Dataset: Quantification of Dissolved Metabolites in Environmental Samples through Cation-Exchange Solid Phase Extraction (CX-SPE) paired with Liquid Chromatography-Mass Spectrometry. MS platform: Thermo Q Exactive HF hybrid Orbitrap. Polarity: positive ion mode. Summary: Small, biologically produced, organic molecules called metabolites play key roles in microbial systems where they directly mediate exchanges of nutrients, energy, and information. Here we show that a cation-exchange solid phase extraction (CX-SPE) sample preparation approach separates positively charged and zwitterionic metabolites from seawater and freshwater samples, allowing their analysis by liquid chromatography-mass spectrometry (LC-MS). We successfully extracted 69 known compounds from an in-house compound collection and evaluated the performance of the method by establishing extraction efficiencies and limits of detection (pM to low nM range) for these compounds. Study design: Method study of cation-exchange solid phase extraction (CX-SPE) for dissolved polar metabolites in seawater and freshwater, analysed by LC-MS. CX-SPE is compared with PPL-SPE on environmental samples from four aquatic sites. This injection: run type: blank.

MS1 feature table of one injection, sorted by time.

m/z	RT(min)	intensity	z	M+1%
372.961	2.92	1.4e5	-	-
444.867	2.92	1.4e5	-	-
277.953	2.92	1.3e5	-	-
412.994	2.92	1.1e5	-	-
185.945	2.92	1.0e5	-	-
152.949	2.92	8.2e4	-	-
315.044	2.92	8.0e4	-	-
544.960	2.92	7.5e4	-	-
397.033	2.92	7.4e4	-	-
294.979	2.92	6.0e4	-	-
589.855	2.92	5.6e4	-	-
221.897	2.92	5.6e4	-	-
303.945	2.92	5.1e4	-	-
377.849	2.92	4.9e4	-	-
458.883	2.92	4.9e4	-	-
176.034	2.92	4.7e4	-	-
121.966	2.92	4.7e4	-	-
473.911	2.92	4.2e4	-	-
286.918	2.92	4.2e4	-	-
206.046	2.92	4.0e4	-	-
461.894	2.92	3.9e4	-	-
345.869	2.92	3.7e4	-	-
488.905	2.92	3.5e4	-	-
553.925	2.92	3.3e4	-	-
475.910	2.92	3.1e4	-	-
236.910	2.92	3.0e4	-	-
281.949	2.92	2.8e4	-	-
187.004	2.92	2.8e4	-	-
445.030	2.92	2.6e4	-	-
234.912	2.92	2.6e4	-	-
143.118	2.92	2.3e4	-	-
678.997	2.93	1.3e5	-	-
105.954	2.93	7.0e4	-	-
591.853	2.93	5.9e4	-	-
305.943	2.93	5.1e4	-	-
232.062	2.93	4.1e4	-	-
486.907	2.93	4.1e4	-	-
394.234	2.93	4.0e4	-	-
386.977	2.93	3.9e4	-	-
521.946	2.93	2.9e4	-	-
93.035	2.93	2.8e4	-	-
457.030	2.95	4.2e4	-	-
371.093	2.95	3.7e4	-	-
216.096	2.95	3.5e4	-	-
227.306	2.95	2.4e4	-	-
102.067	2.95	2.4e4	-	-
286.249	2.97	4.4e4	-	-
209.102	2.97	4.1e4	-	-
150.092	2.98	2.9e4	-	-
167.093	2.98	2.7e4	-	-
100.087	3.00	2.0e4	-	-
247.166	3.01	2.3e4	-	-
82.066	3.03	2.4e4	-	-
153.077	3.04	1.7e4	-	-
340.123	3.06	2.4e4	-	-
73.066	3.06	2.3e4	-	-
280.170	3.06	2.0e4	-	-
371.229	3.06	2.0e4	-	-
196.170	3.06	1.9e4	-	-
207.124	3.06	1.9e4	-	-
105.045	3.07	1.2e5	-	-
144.081	3.07	3.0e4	-	-
314.180	3.07	2.5e4	-	-
474.144	3.07	2.3e4	-	-
216.124	3.07	2.1e4	-	-
506.206	3.07	2.1e4	-	-
153.066	3.07	1.9e4	-	-
226.211	3.07	1.9e4	-	-
130.086	3.09	1.4e5	-	-
112.062	3.09	3.4e4	-	-
216.066	3.09	2.8e4	-	-
190.098	3.11	3.3e4	-	-
86.097	3.11	2.3e4	-	-
168.096	3.12	2.9e4	-	-
167.082	3.12	2.2e4	-	-
196.097	3.12	1.8e4	-	-
175.039	3.14	7.7e4	-	-
178.986	3.14	2.7e4	-	-
143.118	3.14	2.1e4	-	-
67.030	3.14	1.7e4	-	-
85.040	3.14	1.7e4	-	-
131.076	3.15	5.5e4	-	-
141.102	3.15	2.8e4	-	-
184.097	3.15	2.4e4	-	-
261.122	3.15	2.3e4	-	-
421.234	3.15	2.1e4	-	-
82.946	3.17	1.8e4	-	-
148.097	3.18	3.6e4	-	-
281.150	3.20	2.2e4	-	-
154.032	3.20	2.1e4	-	-
73.066	3.20	2.0e4	-	-
161.096	3.20	1.9e4	-	-
101.080	3.20	1.9e4	-	-
416.374	3.20	1.7e4	-	-
244.264	3.20	1.6e4	-	-
277.155	3.21	2.1e4	-	-
227.301	3.21	2.0e4	-	-
286.201	3.21	1.8e4	-	-
324.077	3.23	3.1e4	-	-
211.294	3.23	2.5e4	-	-
167.118	3.23	1.8e4	-	-
439.211	3.23	1.8e4	-	-
88.022	3.25	1.9e4	-	-
298.186	3.26	1.9e4	-	-
234.918	3.26	1.6e4	-	-
474.269	3.28	5.1e4	-	-
121.029	3.28	3.1e4	-	-
505.121	3.28	2.1e4	-	-
385.197	3.28	2.0e4	-	-
209.129	3.28	1.9e4	-	-
436.343	3.28	1.9e4	-	-
102.055	3.28	1.8e4	-	-
101.060	3.28	1.6e4	-	-
120.066	3.29	2.8e4	-	-
370.234	3.29	1.8e4	-	-
308.197	3.31	1.9e4	-	-
185.129	3.31	1.8e4	-	-
156.066	3.32	3.5e4	-	-
174.113	3.32	2.9e4	-	-
251.055	3.32	2.5e4	-	-
151.033	3.32	2.3e4	-	-
314.180	3.32	2.2e4	-	-
207.124	3.32	2.1e4	-	-
102.067	3.34	2.8e4	-	-
406.057	3.34	1.9e4	-	-
135.044	3.34	1.6e4	-	-
144.928	3.36	2.1e4	-	-
297.050	3.36	1.8e4	-	-
393.291	3.36	1.7e4	-	-
68.050	3.37	3.3e4	-	-
178.987	3.37	2.3e4	-	-
94.053	3.37	2.3e4	-	-
253.128	3.37	2.0e4	-	-
188.128	3.39	2.6e4	-	-
445.667	3.39	2.5e4	-	-
157.170	3.39	2.3e4	-	-
183.102	3.39	2.2e4	-	-
152.119	3.39	1.8e4	-	-
206.118	3.39	1.7e4	-	-
247.166	3.42	1.9e4	-	-
370.187	3.42	1.8e4	-	-
105.045	3.43	1.1e5	-	-
258.243	3.43	2.3e4	-	-
506.206	3.43	2.3e4	-	-
224.100	3.43	2.2e4	-	-
227.297	3.43	2.1e4	-	-
410.184	3.43	2.1e4	-	-
182.191	3.43	2.0e4	-	-
115.123	3.43	1.8e4	-	-
519.948	3.43	1.6e4	-	-
164.107	3.45	2.1e4	-	-
61.062	3.46	2.4e4	-	-
198.113	3.46	2.1e4	-	-
278.212	3.46	2.1e4	-	-
150.113	3.48	1.0e5	-	-
663.454	3.48	2.3e4	-	-
261.160	3.48	2.2e4	-	-
217.108	3.48	2.2e4	-	-
354.337	3.48	1.9e4	-	-
91.042	3.48	1.9e4	-	-
240.143	3.48	1.6e4	-	-
182.970	3.50	3.2e4	-	-
252.138	3.50	2.1e4	-	-
388.254	3.50	1.8e4	-	-
255.112	3.53	1.1e5	-	-
345.181	3.53	3.1e4	-	-
216.096	3.53	2.7e4	-	-
245.079	3.53	2.5e4	-	-
366.211	3.53	2.2e4	-	-
394.058	3.53	1.8e4	-	-
155.087	3.54	3.4e4	-	-
163.039	3.54	2.0e4	-	-
185.129	3.54	1.9e4	-	-
406.204	3.54	1.7e4	-	-
461.139	3.56	2.5e4	-	-
294.134	3.56	2.0e4	-	-
397.399	3.56	1.9e4	-	-
550.710	3.57	2.8e4	-	-
288.144	3.57	2.2e4	-	-
173.071	3.57	1.7e4	-	-
112.062	3.59	5.3e4	-	-
198.186	3.59	3.1e4	-	-
144.081	3.59	2.8e4	-	-
151.033	3.59	2.3e4	-	-
258.243	3.59	2.0e4	-	-
122.072	3.60	1.4e5	-	-
115.087	3.60	1.4e5	-	-
103.087	3.60	1.3e5	-	-
412.390	3.60	1.3e5	-	-
102.067	3.60	1.2e5	-	-
138.103	3.60	1.1e5	-	-
151.098	3.60	9.6e4	-	-
168.113	3.60	9.6e4	-	-
84.056	3.60	9.5e4	-	-
150.103	3.60	9.4e4	-	-
137.082	3.60	9.3e4	-	-
117.066	3.60	9.0e4	-	-
354.337	3.60	8.9e4	-	-
145.097	3.60	8.2e4	-	-
142.098	3.60	8.1e4	-	-
